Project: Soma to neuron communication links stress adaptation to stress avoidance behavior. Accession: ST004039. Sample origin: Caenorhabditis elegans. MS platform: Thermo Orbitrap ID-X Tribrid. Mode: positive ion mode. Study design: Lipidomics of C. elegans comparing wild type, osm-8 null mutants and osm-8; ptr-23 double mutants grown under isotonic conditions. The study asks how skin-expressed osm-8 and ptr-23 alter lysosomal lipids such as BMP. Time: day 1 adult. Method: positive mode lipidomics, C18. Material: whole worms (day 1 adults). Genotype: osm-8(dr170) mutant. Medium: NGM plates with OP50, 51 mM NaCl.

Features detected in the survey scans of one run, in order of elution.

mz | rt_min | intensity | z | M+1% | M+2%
356.2432 | 13.40 | 8.4e4 | - | - | -
350.2173 | 13.43 | 4.4e5 | 1 | 20 | -
392.2643 | 13.43 | 3.5e5 | - | - | -
464.2853 | 13.43 | 3.3e5 | 1 | 23 | -
418.2799 | 13.43 | 2.4e5 | - | - | -
295.1151 | 13.43 | 1.1e5 | - | - | -
360.2745 | 13.43 | 8.8e4 | - | - | -
780.5538 | 13.45 | 6.6e5 | 1 | 48 | -
788.5801 | 13.45 | 3.4e5 | 1 | 49 | 17
764.5588 | 13.45 | 2.6e5 | 1 | 45 | -
805.6067 | 13.45 | 2.5e5 | 1 | 59 | -
836.6161 | 13.45 | 2.0e5 | 1 | 60 | -
833.6379 | 13.45 | 1.9e5 | 1 | 45 | -
522.3272 | 13.45 | 1.8e5 | - | - | -
458.2748 | 13.45 | 1.1e5 | - | - | -
810.5634 | 13.45 | 1.1e5 | - | - | -
748.5860 | 13.45 | 9.9e4 | 1 | 73 | -
267.1201 | 13.45 | 9.3e4 | - | - | -
564.3741 | 13.45 | 8.8e4 | - | - | -
345.1520 | 13.45 | 8.5e4 | - | - | -
747.5733 | 13.45 | 8.4e4 | - | - | -
794.6062 | 13.48 | 7.0e5 | 1 | 53 | 14
1034.7978 | 13.48 | 1.6e5 | 1 | 60 | -
536.3428 | 13.48 | 1.0e5 | - | - | -
294.1911 | 13.50 | 1.9e5 | - | - | -
430.2799 | 13.50 | 1.6e5 | - | - | -
610.1841 | 13.50 | 1.2e5 | - | - | -
390.2850 | 13.53 | 1.5e5 | - | - | -
385.1833 | 13.53 | 1.4e5 | - | - | -
791.5908 | 13.53 | 1.2e5 | - | - | -
676.5274 | 13.53 | 1.2e5 | - | - | -
341.1569 | 13.53 | 1.2e5 | - | - | -
283.1150 | 13.53 | 1.1e5 | - | - | -
738.5433 | 13.53 | 1.0e5 | - | - | -
399.1991 | 13.53 | 9.9e4 | - | - | -
832.5829 | 13.53 | 9.3e4 | - | - | -
774.5647 | 13.53 | 9.2e4 | - | - | -
357.1520 | 13.53 | 8.5e4 | - | - | -
756.5536 | 13.56 | 7.7e5 | - | - | -
758.5590 | 13.56 | 9.2e4 | - | - | -
658.5209 | 13.58 | 2.7e5 | 1 | 47 | -
700.5662 | 13.58 | 1.8e5 | 1 | 62 | -
671.5146 | 13.58 | 1.4e5 | 1 | 45 | -
522.2909 | 13.58 | 9.2e4 | - | - | -
826.5570 | 13.58 | 8.4e4 | - | - | -
848.6167 | 13.61 | 4.2e5 | 1 | 54 | -
821.6020 | 13.61 | 3.4e5 | 1 | 60 | -
790.5354 | 13.61 | 1.7e5 | - | - | -
336.2381 | 13.61 | 1.6e5 | - | - | -
504.3531 | 13.61 | 1.1e5 | - | - | -
358.2952 | 13.61 | 8.8e4 | - | - | -
778.5955 | 13.63 | 6.2e5 | 1 | 48 | 13
437.3455 | 13.63 | 3.3e5 | - | - | -
348.2380 | 13.63 | 3.0e5 | - | - | -
316.2118 | 13.63 | 2.5e5 | - | - | -
416.2643 | 13.63 | 1.6e5 | - | - | -
480.2802 | 13.63 | 1.6e5 | - | - | -
783.5703 | 13.63 | 1.2e5 | - | - | -
421.2545 | 13.63 | 1.1e5 | - | - | -
460.2540 | 13.63 | 8.7e4 | - | - | -
804.5746 | 13.63 | 8.5e4 | - | - | -
834.5981 | 13.66 | 2.2e5 | 1 | 51 | -
339.1414 | 13.66 | 1.1e5 | - | - | -
658.5398 | 13.66 | 1.0e5 | 1 | 66 | -
464.3732 | 13.66 | 9.0e4 | - | - | -
502.3009 | 13.66 | 9.0e4 | - | - | -
478.3890 | 13.68 | 3.5e5 | 1 | 38 | -
462.3061 | 13.68 | 2.7e5 | - | - | -
311.1463 | 13.68 | 1.3e5 | - | - | -
808.6193 | 13.68 | 1.2e5 | 1 | 61 | -
669.3336 | 13.68 | 1.1e5 | - | - | -
672.5560 | 13.68 | 1.1e5 | - | - | -
644.5247 | 13.71 | 4.9e5 | 1 | 53 | -
413.2661 | 13.71 | 4.4e5 | 1 | 30 | -
550.6284 | 13.71 | 1.9e5 | 1 | 50 | -
402.2850 | 13.71 | 1.8e5 | - | - | -
649.4803 | 13.71 | 1.5e5 | - | - | -
764.5585 | 13.71 | 1.2e5 | - | - | -
257.1682 | 13.71 | 9.7e4 | - | - | -
353.1571 | 13.71 | 8.9e4 | - | - | -
455.2251 | 13.71 | 8.4e4 | - | - | -
710.0016 | 13.73 | 8.4e4 | - | - | -
882.6692 | 13.76 | 3.6e5 | 1 | 63 | 16
728.5586 | 13.76 | 2.4e5 | 1 | 59 | -
692.5222 | 13.78 | 3.1e5 | 1 | 38 | -
772.5251 | 13.78 | 3.0e5 | 1 | 53 | -
941.6800 | 13.78 | 2.6e5 | 1 | 56 | -
845.6567 | 13.78 | 1.3e5 | - | - | -
742.5389 | 13.78 | 9.2e4 | - | - | -
865.6511 | 13.81 | 1.3e5 | 1 | 61 | -
658.5099 | 13.81 | 1.2e5 | - | - | -
778.5355 | 13.81 | 1.2e5 | - | - | -
1469.0770 | 13.81 | 9.6e4 | - | - | -
441.2094 | 13.81 | 9.5e4 | - | - | -
770.6051 | 13.83 | 1.3e5 | 1 | 47 | -
433.2543 | 13.83 | 1.0e5 | - | - | -
350.2537 | 13.83 | 1.0e5 | - | - | -
780.5535 | 13.86 | 8.5e5 | 1 | 40 | -
438.2696 | 13.86 | 1.8e5 | - | - | -
490.3374 | 13.86 | 1.7e5 | - | - | -
476.3216 | 13.86 | 1.3e5 | - | - | -
740.5199 | 13.89 | 3.2e5 | 1 | 48 | -
1462.0846 | 13.89 | 2.8e5 | 1 | 83 | 61
1436.0688 | 13.89 | 1.3e5 | 1 | 120 | -
770.5677 | 13.89 | 9.9e4 | - | - | -
766.5354 | 13.91 | 3.7e5 | 1 | 47 | -
763.5955 | 13.91 | 1.8e5 | 1 | 54 | -
1488.0999 | 13.91 | 1.7e5 | 1 | 101 | -
448.2904 | 13.94 | 4.4e5 | - | - | -
382.2435 | 13.94 | 1.1e5 | - | - | -
562.3583 | 13.94 | 1.1e5 | - | - | -
1493.1353 | 13.94 | 9.1e4 | - | - | -
402.2121 | 13.94 | 8.4e4 | - | - | -
420.2592 | 13.96 | 5.0e5 | - | - | -
390.2486 | 13.96 | 4.8e5 | - | - | -
796.5824 | 13.96 | 4.5e5 | - | - | -
745.6215 | 13.96 | 4.1e5 | 1 | 45 | -
320.2068 | 13.96 | 2.7e5 | - | - | -
434.2748 | 13.96 | 2.5e5 | 1 | 26 | -
432.2591 | 13.96 | 2.0e5 | - | - | -
832.6530 | 13.96 | 1.9e5 | 1 | 48 | -
702.5410 | 13.96 | 1.6e5 | 1 | 49 | -
776.5801 | 13.96 | 1.5e5 | - | - | -
520.3475 | 13.96 | 1.3e5 | - | - | -
508.3115 | 13.96 | 1.2e5 | - | - | -
444.2590 | 13.96 | 1.1e5 | - | - | -
510.2907 | 13.96 | 1.1e5 | - | - | -
817.6060 | 13.96 | 9.6e4 | - | - | -
578.3533 | 13.96 | 9.2e4 | - | - | -
819.6224 | 13.96 | 8.8e4 | - | - | -
729.4245 | 13.99 | 4.6e5 | 1 | 55 | 23
372.2744 | 13.99 | 1.5e5 | - | - | -
774.4825 | 13.99 | 1.4e5 | 1 | 61 | -
449.3376 | 13.99 | 1.0e5 | - | - | -
791.5912 | 13.99 | 1.0e5 | - | - | -
751.4070 | 13.99 | 8.6e4 | - | - | -
518.2958 | 14.01 | 9.3e4 | - | - | -
483.4771 | 14.04 | 1.3e5 | - | - | -
797.5878 | 14.06 | 3.4e5 | 2 | 71 | -
890.5847 | 14.06 | 1.1e5 | - | - | -
809.0837 | 14.09 | 2.2e5 | - | - | -
824.5574 | 14.09 | 1.7e5 | 1 | 49 | -
540.4470 | 14.09 | 1.4e5 | - | - | -
873.7053 | 14.11 | 2.3e5 | 1 | 44 | -
887.7200 | 14.11 | 1.1e5 | - | - | -
726.5418 | 14.16 | 5.5e5 | 1 | 49 | -
490.2924 | 14.16 | 3.7e5 | 1 | 41 | -
814.6218 | 14.16 | 1.9e5 | - | - | -
758.5688 | 14.19 | 8.4e5 | 1 | 53 | -
723.5300 | 14.19 | 8.4e5 | - | - | -
607.3872 | 14.19 | 7.6e5 | - | - | -
793.5643 | 14.19 | 3.6e5 | - | - | -
339.2892 | 14.19 | 3.2e5 | - | - | -
740.5576 | 14.19 | 2.6e5 | - | - | -
779.5928 | 14.22 | 4.5e5 | - | - | -
1463.0629 | 14.22 | 4.4e5 | - | - | -
552.3332 | 14.22 | 3.6e5 | - | - | -
1070.7573 | 14.22 | 2.8e5 | - | - | -
701.4090 | 14.22 | 2.4e5 | - | - | -
452.3944 | 14.22 | 2.3e5 | - | - | -
551.3293 | 14.22 | 2.3e5 | - | - | -
786.5338 | 14.24 | 3.9e5 | - | - | -
1438.0811 | 14.24 | 3.2e5 | - | - | -
758.6091 | 14.27 | 4.9e5 | - | - | -
778.5903 | 14.27 | 4.2e5 | - | - | -
1437.0467 | 14.27 | 3.6e5 | - | - | -
802.5952 | 14.29 | 6.9e5 | 1 | 52 | -
797.6136 | 14.29 | 4.0e5 | 1 | 69 | -
819.6216 | 14.29 | 3.2e5 | - | - | -
822.5983 | 14.32 | 2.7e5 | - | - | -
740.5200 | 14.32 | 2.2e5 | - | - | -
311.2944 | 14.32 | 1.3e5 | - | - | -
271.1904 | 14.32 | 1.0e5 | - | - | -
1027.7171 | 14.34 | 2.0e5 | - | - | -
824.5780 | 14.34 | 1.1e5 | - | - | -
776.6073 | 14.37 | 6.1e5 | - | - | -
728.6760 | 14.37 | 6.1e5 | 1 | 45 | -
776.5795 | 14.37 | 4.7e5 | 1 | 41 | -
769.6080 | 14.37 | 3.9e5 | 1 | 48 | -
836.6158 | 14.37 | 3.9e5 | 1 | 51 | -
796.5823 | 14.37 | 2.8e5 | 1 | 48 | -
684.6132 | 14.37 | 2.8e5 | - | - | -
469.4976 | 14.37 | 2.8e5 | - | - | -
821.6374 | 14.37 | 2.0e5 | - | - | -
433.4766 | 14.37 | 1.8e5 | - | - | -
793.6062 | 14.37 | 1.5e5 | - | - | -
746.5325 | 14.37 | 1.3e5 | - | - | -
798.5617 | 14.37 | 1.1e5 | - | - | -
518.2957 | 14.37 | 9.2e4 | - | - | -
632.5247 | 14.39 | 4.1e5 | 1 | 44 | -
392.2643 | 14.39 | 3.6e5 | - | - | -
620.5247 | 14.39 | 1.3e5 | - | - | -
281.1748 | 14.39 | 9.6e4 | - | - | -
332.1705 | 14.39 | 9.1e4 | - | - | -
381.1883 | 14.39 | 8.9e4 | - | - | -
838.6315 | 14.42 | 2.9e5 | 1 | 60 | -
294.1911 | 14.42 | 1.7e5 | - | - | -
522.3272 | 14.42 | 1.6e5 | - | - | -
385.1832 | 14.42 | 1.2e5 | - | - | -
804.5510 | 14.42 | 9.0e4 | - | - | -
